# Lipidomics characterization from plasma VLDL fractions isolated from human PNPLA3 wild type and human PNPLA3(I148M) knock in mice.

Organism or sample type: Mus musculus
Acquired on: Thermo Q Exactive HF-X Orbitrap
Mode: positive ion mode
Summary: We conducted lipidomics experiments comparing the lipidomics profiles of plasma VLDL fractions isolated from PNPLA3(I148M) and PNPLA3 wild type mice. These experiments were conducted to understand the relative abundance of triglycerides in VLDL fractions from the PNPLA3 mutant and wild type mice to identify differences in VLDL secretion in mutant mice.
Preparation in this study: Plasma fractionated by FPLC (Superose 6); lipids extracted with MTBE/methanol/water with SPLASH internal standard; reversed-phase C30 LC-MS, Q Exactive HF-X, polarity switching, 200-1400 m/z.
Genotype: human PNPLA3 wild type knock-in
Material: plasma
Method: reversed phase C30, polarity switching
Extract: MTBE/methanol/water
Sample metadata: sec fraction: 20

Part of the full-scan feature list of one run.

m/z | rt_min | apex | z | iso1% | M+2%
675.6593 | 19.34 | 1.6e5 | - | - | -
365.1925 | 19.36 | 1.6e5 | - | - | -
207.1493 | 19.36 | 1.4e5 | - | - | -
354.2852 | 19.36 | 1.4e5 | - | - | -
971.7111 | 19.37 | 2.1e5 | 1 | 81 | -
212.1759 | 19.37 | 1.5e5 | - | - | -
890.7248 | 19.37 | 1.4e5 | - | - | -
341.2300 | 19.37 | 1.3e5 | - | - | -
689.6929 | 19.39 | 1.5e5 | - | - | -
406.2931 | 19.39 | 1.3e5 | - | - | -
328.2540 | 19.40 | 4.9e5 | - | - | -
1016.7716 | 19.40 | 1.9e5 | - | - | -
785.6885 | 19.40 | 1.7e5 | - | - | -
264.1811 | 19.40 | 1.3e5 | - | - | -
343.2458 | 19.40 | 1.2e5 | - | - | -
770.6904 | 19.41 | 2.2e5 | - | - | -
215.1756 | 19.41 | 1.9e5 | - | - | -
243.0195 | 19.41 | 1.6e5 | - | - | -
766.7178 | 19.41 | 1.5e5 | - | - | -
203.1504 | 19.41 | 1.3e5 | - | - | -
364.3055 | 19.41 | 1.2e5 | - | - | -
341.2662 | 19.43 | 3.7e5 | - | - | -
293.1722 | 19.43 | 1.7e5 | - | - | -
341.1571 | 19.43 | 1.5e5 | - | - | -
339.2141 | 19.43 | 1.2e5 | - | - | -
255.0854 | 19.44 | 2.5e5 | - | - | -
306.0313 | 19.44 | 1.3e5 | - | - | -
270.1427 | 19.44 | 1.2e5 | - | - | -
916.7406 | 19.46 | 5.0e5 | 1 | 67 | 31
840.7089 | 19.46 | 2.3e5 | 1 | 55 | -
679.6355 | 19.46 | 1.8e5 | - | - | -
577.5680 | 19.46 | 1.6e5 | - | - | -
432.2384 | 19.46 | 1.4e5 | - | - | -
297.2034 | 19.46 | 1.2e5 | - | - | -
338.1080 | 19.46 | 1.2e5 | - | - | -
268.1398 | 19.47 | 1.9e5 | - | - | -
335.2193 | 19.47 | 1.3e5 | - | - | -
228.1457 | 19.47 | 1.2e5 | - | - | -
267.1569 | 19.49 | 1.5e5 | - | - | -
679.5758 | 19.50 | 6.3e5 | - | - | -
266.1477 | 19.50 | 1.6e5 | - | - | -
277.2022 | 19.50 | 1.5e5 | - | - | -
210.0986 | 19.50 | 1.3e5 | - | - | -
399.3084 | 19.52 | 4.6e5 | - | - | -
270.1560 | 19.52 | 1.2e5 | - | - | -
372.2803 | 19.53 | 1.6e5 | - | - | -
286.2377 | 19.53 | 1.4e5 | - | - | -
510.4043 | 19.53 | 1.4e5 | - | - | -
986.8900 | 19.55 | 2.8e5 | - | - | -
279.1815 | 19.55 | 2.2e5 | - | - | -
705.6390 | 19.56 | 5.1e5 | - | - | -
406.3292 | 19.56 | 3.6e5 | 1 | 40 | -
786.6855 | 19.56 | 3.3e5 | - | - | -
297.1672 | 19.56 | 1.8e5 | - | - | -
735.6381 | 19.56 | 1.7e5 | - | - | -
258.1562 | 19.56 | 1.6e5 | - | - | -
725.6885 | 19.56 | 1.5e5 | - | - | -
392.2880 | 19.56 | 1.5e5 | - | - | -
265.1326 | 19.56 | 1.4e5 | - | - | -
743.6782 | 19.56 | 1.4e5 | - | - | -
513.4202 | 19.56 | 1.3e5 | - | - | -
662.6645 | 19.56 | 1.2e5 | - | - | -
866.7243 | 19.58 | 4.4e5 | 1 | 64 | -
1013.7930 | 19.58 | 2.4e5 | 1 | 102 | -
705.5915 | 19.58 | 2.2e5 | - | - | -
542.4270 | 19.58 | 1.8e5 | - | - | -
291.2539 | 19.58 | 1.6e5 | - | - | -
261.1961 | 19.58 | 1.4e5 | - | - | -
279.1578 | 19.58 | 1.3e5 | - | - | -
381.3405 | 19.58 | 1.3e5 | - | - | -
333.2398 | 19.58 | 1.3e5 | - | - | -
276.1068 | 19.59 | 3.0e5 | - | - | -
746.6612 | 19.59 | 2.0e5 | - | - | -
222.1349 | 19.59 | 1.3e5 | - | - | -
241.0696 | 19.59 | 1.3e5 | - | - | -
283.2244 | 19.60 | 2.7e5 | - | - | -
1063.8087 | 19.60 | 2.5e5 | 1 | 78 | -
205.0749 | 19.60 | 2.2e5 | - | - | -
313.1168 | 19.60 | 2.1e5 | - | - | -
689.6426 | 19.60 | 2.0e5 | - | - | -
408.3326 | 19.60 | 1.6e5 | - | - | -
224.9270 | 19.60 | 1.5e5 | - | - | -
764.6763 | 19.60 | 1.5e5 | - | - | -
281.2336 | 19.60 | 1.4e5 | - | - | -
293.2088 | 19.60 | 1.3e5 | - | - | -
997.7266 | 19.62 | 6.1e5 | 1 | 58 | -
421.3520 | 19.62 | 1.8e5 | - | - | -
231.1201 | 19.62 | 1.6e5 | - | - | -
210.0852 | 19.62 | 1.5e5 | - | - | -
335.9782 | 19.62 | 1.4e5 | - | - | -
288.9220 | 19.62 | 1.3e5 | - | - | -
270.1426 | 19.62 | 1.3e5 | - | - | -
218.1082 | 19.62 | 1.2e5 | - | - | -
564.5552 | 19.63 | 2.0e5 | - | - | -
308.2432 | 19.63 | 2.0e5 | - | - | -
257.1361 | 19.63 | 1.5e5 | - | - | -
225.2074 | 19.63 | 1.5e5 | - | - | -
483.2723 | 19.63 | 1.2e5 | - | - | -
561.5724 | 19.65 | 4.5e5 | - | - | -
344.1762 | 19.66 | 3.1e5 | - | - | -
